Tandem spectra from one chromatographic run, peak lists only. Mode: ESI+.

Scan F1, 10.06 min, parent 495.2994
157.082	2
158.965	3
226.953	7
288.927	3
294.946	2
360.320	3
362.924	2
428.725	2
493.219	2
495.300	100

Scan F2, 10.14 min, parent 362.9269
158.964	38
226.951	100
229.970	10
234.163	10
247.132	12
300.368	10
352.712	13
360.200	10
361.118	14
361.147	25

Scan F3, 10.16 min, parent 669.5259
158.969	7
223.016	8
226.951	15
284.228	7
430.763	7
578.363	8
645.425	10
652.747	8
667.398	16
669.526	100

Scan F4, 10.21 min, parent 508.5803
134.110	4
226.954	5
269.208	4
271.153	5
353.237	5
439.156	8
439.268	4
505.375	6
505.822	5
508.579	100

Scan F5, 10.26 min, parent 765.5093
154.085	5
226.954	7
362.919	9
498.897	15
509.270	6
510.260	9
694.527	6
701.409	6
762.532	11
765.512	100

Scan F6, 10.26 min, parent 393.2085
149.023	17
151.066	9
158.964	6
167.037	8
226.958	7
251.823	8
334.267	6
362.194	6
391.319	6
393.207	100

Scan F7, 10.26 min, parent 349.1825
92.106	6
109.080	7
141.163	6
160.129	6
231.080	6
260.959	6
300.890	6
339.971	8
347.291	7
349.184	100

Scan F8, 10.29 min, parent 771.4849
226.951	26
336.951	12
344.212	11
358.228	11
430.914	22
497.306	14
554.337	11
566.893	24
634.868	11
771.487	100

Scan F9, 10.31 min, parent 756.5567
134.087	9
208.139	7
265.970	7
373.097	8
401.947	7
558.726	8
563.468	7
633.738	7
753.556	8
756.556	100

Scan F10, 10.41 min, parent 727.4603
320.867	13
346.801	12
418.012	12
430.292	11
452.256	10
592.815	12
657.360	11
685.426	11
686.440	12
727.458	100

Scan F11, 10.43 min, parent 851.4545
158.962	11
226.952	16
313.169	14
337.173	10
583.249	31
584.253	18
585.256	12
595.198	11
848.879	13
851.453	100

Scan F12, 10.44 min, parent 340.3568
174.033	6
185.883	6
243.206	6
247.245	6
328.889	6
338.080	6
338.739	7
340.355	100

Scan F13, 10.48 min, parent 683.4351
158.970	10
226.951	23
230.142	10
263.838	9
324.206	9
518.348	10
549.346	10
613.330	19
681.401	9
683.429	100

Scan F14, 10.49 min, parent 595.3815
164.922	21
174.091	10
232.100	11
288.130	10
525.282	13
555.314	15
592.471	11
593.361	13
593.494	10
595.374	100

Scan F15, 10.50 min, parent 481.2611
171.006	6
232.136	6
439.140	13
441.189	6
441.295	92
442.296	36
443.309	6
446.287	6
478.275	10
481.262	100

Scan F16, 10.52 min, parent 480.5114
91.053	11
133.086	11
209.110	12
298.292	10
311.286	11
323.200	10
441.295	100
442.298	34
478.774	12
480.512	26

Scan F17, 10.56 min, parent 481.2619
202.928	11
210.113	8
256.272	12
300.876	7
306.906	7
371.821	7
411.253	9
441.296	100
442.301	36
481.261	78

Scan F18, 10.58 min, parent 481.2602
149.057	6
191.909	8
194.124	7
239.092	6
346.205	6
441.297	100
442.300	28
443.300	12
478.271	7
481.261	78

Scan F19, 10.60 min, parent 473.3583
122.100	12
198.976	8
269.996	9
358.899	10
413.337	76
414.339	36
471.099	12
471.251	11
471.282	10
473.356	100

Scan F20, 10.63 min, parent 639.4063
201.104	10
226.946	16
234.990	10
265.961	9
283.263	16
425.772	9
451.483	10
498.429	10
569.309	17
639.404	100

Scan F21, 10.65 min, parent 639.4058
200.100	8
226.953	13
288.191	14
362.929	9
401.939	10
430.788	8
446.279	8
577.707	8
637.449	9
639.408	100

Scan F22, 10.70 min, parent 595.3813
142.934	19
226.948	11
294.945	11
324.364	9
331.167	13
404.840	10
430.903	10
525.292	16
578.530	9
595.381	100

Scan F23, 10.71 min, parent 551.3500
142.936	16
160.953	9
199.094	9
395.821	10
456.006	10
477.769	15
481.265	19
511.280	12
549.436	11
551.350	100

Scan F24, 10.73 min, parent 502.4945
175.013	9
226.952	10
320.864	8
362.921	6
437.234	7
455.328	6
458.939	5
460.240	6
500.521	7
502.495	100

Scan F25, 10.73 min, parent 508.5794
129.991	9
142.936	10
226.954	10
254.292	9
255.057	8
255.280	8
441.295	20
442.297	12
506.321	10
508.579	100

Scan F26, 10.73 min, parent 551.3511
129.986	9
142.060	9
142.938	14
157.024	11
270.313	9
306.902	9
528.497	10
547.530	9
548.458	11
551.352	100

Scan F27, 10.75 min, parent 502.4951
170.052	7
299.121	8
337.141	7
361.108	7
388.848	16
411.269	11
417.171	7
437.225	10
456.852	8
502.494	100

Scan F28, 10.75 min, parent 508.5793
73.013	9
238.899	8
253.138	8
298.172	8
437.246	10
441.298	19
442.298	9
443.332	8
505.318	8
508.581	100

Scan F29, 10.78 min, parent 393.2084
149.021	14
167.042	6
189.096	5
226.958	14
261.110	5
346.779	7
390.262	8
391.188	5
391.250	6
393.209	100

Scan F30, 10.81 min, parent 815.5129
139.071	12
175.117	12
226.951	38
270.976	20
301.864	12
362.926	14
676.414	12
790.199	16
812.542	12
815.513	100

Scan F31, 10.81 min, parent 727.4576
252.874	14
320.864	13
381.237	10
421.945	10
524.821	20
541.382	11
592.818	18
685.447	17
725.441	11
727.462	100

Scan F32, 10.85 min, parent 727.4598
149.132	8
184.897	8
252.876	9
592.809	12
641.342	9
660.487	8
660.799	12
686.447	9
725.556	15
727.455	100

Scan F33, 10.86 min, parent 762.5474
105.073	11
190.090	10
226.945	14
352.872	11
361.289	10
362.917	12
712.674	10
742.966	11
758.512	10
762.549	100

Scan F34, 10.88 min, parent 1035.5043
135.001	17
158.965	19
224.084	15
226.950	33
362.934	17
430.944	12
599.443	12
783.401	13
802.867	11
1035.503	100

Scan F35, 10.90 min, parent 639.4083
171.072	5
216.021	5
237.155	6
265.966	8
401.943	5
473.277	5
591.333	6
636.419	10
637.378	6
639.408	100

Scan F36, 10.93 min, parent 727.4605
226.950	22
252.877	10
277.852	11
320.859	10
417.272	8
449.214	9
592.830	13
692.445	9
723.935	10
727.458	100

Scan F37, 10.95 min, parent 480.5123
116.110	5
149.022	12
230.236	6
256.261	9
284.291	5
285.303	5
410.999	5
441.299	9
477.298	6
480.512	100

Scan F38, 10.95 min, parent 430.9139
149.024	16
158.962	21
226.950	100
228.958	16
265.963	8
293.169	9
311.290	10
429.171	11
429.203	15
429.320	30

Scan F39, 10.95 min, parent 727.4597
178.012	7
226.950	12
253.873	7
370.211	7
455.318	7
524.823	10
598.411	7
657.361	10
725.258	7
727.459	100

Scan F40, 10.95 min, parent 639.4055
180.961	9
226.948	11
237.066	9
403.316	8
432.264	8
569.322	20
569.447	9
636.423	32
637.420	17
639.406	100

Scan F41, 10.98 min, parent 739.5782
164.920	23
200.949	14
226.951	23
264.917	11
302.193	12
469.924	12
551.346	14
605.902	15
737.505	26
739.576	100

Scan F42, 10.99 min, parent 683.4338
226.954	12
283.263	8
359.203	7
445.279	7
555.866	7
605.751	7
613.349	9
680.579	7
681.686	7
683.435	100

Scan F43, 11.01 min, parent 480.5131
299.111	8
301.173	8
411.737	7
436.433	8
441.296	29
442.299	22
460.281	8
476.764	8
477.307	9
480.513	100

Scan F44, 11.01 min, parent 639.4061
265.958	10
283.260	12
401.939	10
438.226	11
569.317	17
570.329	18
636.425	36
636.519	11
637.427	48
639.408	100

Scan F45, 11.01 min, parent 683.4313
226.948	21
265.968	12
315.879	11
440.767	9
613.345	9
680.449	9
680.496	11
681.400	12
681.531	10
683.435	100

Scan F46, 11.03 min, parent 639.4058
226.947	5
258.163	4
333.949	4
341.694	4
500.667	4
569.312	10
569.457	8
636.426	52
637.428	23
639.405	100

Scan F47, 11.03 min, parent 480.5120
150.028	14
177.113	13
273.793	13
351.153	14
439.123	13
441.297	44
442.300	30
443.685	15
473.671	15
480.513	100

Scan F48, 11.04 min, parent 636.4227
158.961	32
226.950	53
362.927	44
420.213	24
430.915	50
498.907	26
569.314	54
570.458	27
633.420	28
636.420	100

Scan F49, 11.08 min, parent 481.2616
269.879	7
275.155	6
312.341	6
414.268	7
417.200	6
441.296	24
442.293	6
446.317	8
479.254	6
481.263	100

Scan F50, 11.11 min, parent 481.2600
141.130	10
167.150	10
193.154	9
238.250	8
265.966	8
441.293	51
442.301	17
479.296	9
479.451	8
481.262	100

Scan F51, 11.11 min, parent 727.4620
200.100	12
228.882	9
311.202	8
434.244	9
635.688	8
657.364	11
692.503	9
708.744	9
725.475	10
727.458	100

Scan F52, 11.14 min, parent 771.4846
158.964	11
226.952	66
362.928	15
430.917	25
498.897	15
566.887	13
605.282	15
634.873	15
769.638	13
771.482	100

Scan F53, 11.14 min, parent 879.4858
158.969	13
226.952	23
232.906	22
243.154	13
436.863	15
583.248	47
584.250	23
670.397	14
741.876	16
879.489	100

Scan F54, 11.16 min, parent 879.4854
164.922	17
226.951	12
232.905	30
270.984	14
436.871	16
438.502	15
583.249	46
675.420	11
877.690	11
879.489	100

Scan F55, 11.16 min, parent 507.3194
284.292	31
333.718	32
421.757	31
437.236	66
469.331	100
477.260	38
504.513	46
505.303	43
505.333	55
505.372	33

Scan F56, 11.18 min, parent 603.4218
142.936	14
164.921	54
210.926	10
250.252	11
326.306	13
401.943	13
469.336	11
600.452	11
601.349	15
603.421	100

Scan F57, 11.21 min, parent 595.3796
226.950	10
282.311	9
294.941	8
362.924	10
510.274	14
520.594	8
525.282	13
525.354	10
593.486	10
595.378	100

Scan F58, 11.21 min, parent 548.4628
133.086	31
280.256	33
287.145	31
481.258	100
482.262	47
511.299	30
527.277	43
545.326	37
545.370	48
548.466	82

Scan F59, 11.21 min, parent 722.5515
265.963	15
420.229	13
430.920	14
651.427	16
685.438	16
718.532	13
718.816	14
719.464	15
719.821	38
722.550	100

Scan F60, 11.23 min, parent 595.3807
119.112	9
158.964	13
248.210	8
282.317	8
362.925	13
482.265	10
520.583	11
525.287	10
526.297	13
595.380	100

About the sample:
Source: Cyanobacteria
Mass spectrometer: maXis
Preparation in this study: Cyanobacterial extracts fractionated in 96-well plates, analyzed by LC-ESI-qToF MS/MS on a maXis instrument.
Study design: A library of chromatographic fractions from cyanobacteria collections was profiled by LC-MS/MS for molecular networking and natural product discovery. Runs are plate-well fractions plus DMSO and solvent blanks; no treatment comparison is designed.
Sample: method: LC-ESI-qToF MS/MS, maXis
Dataset: Cyanobacteria
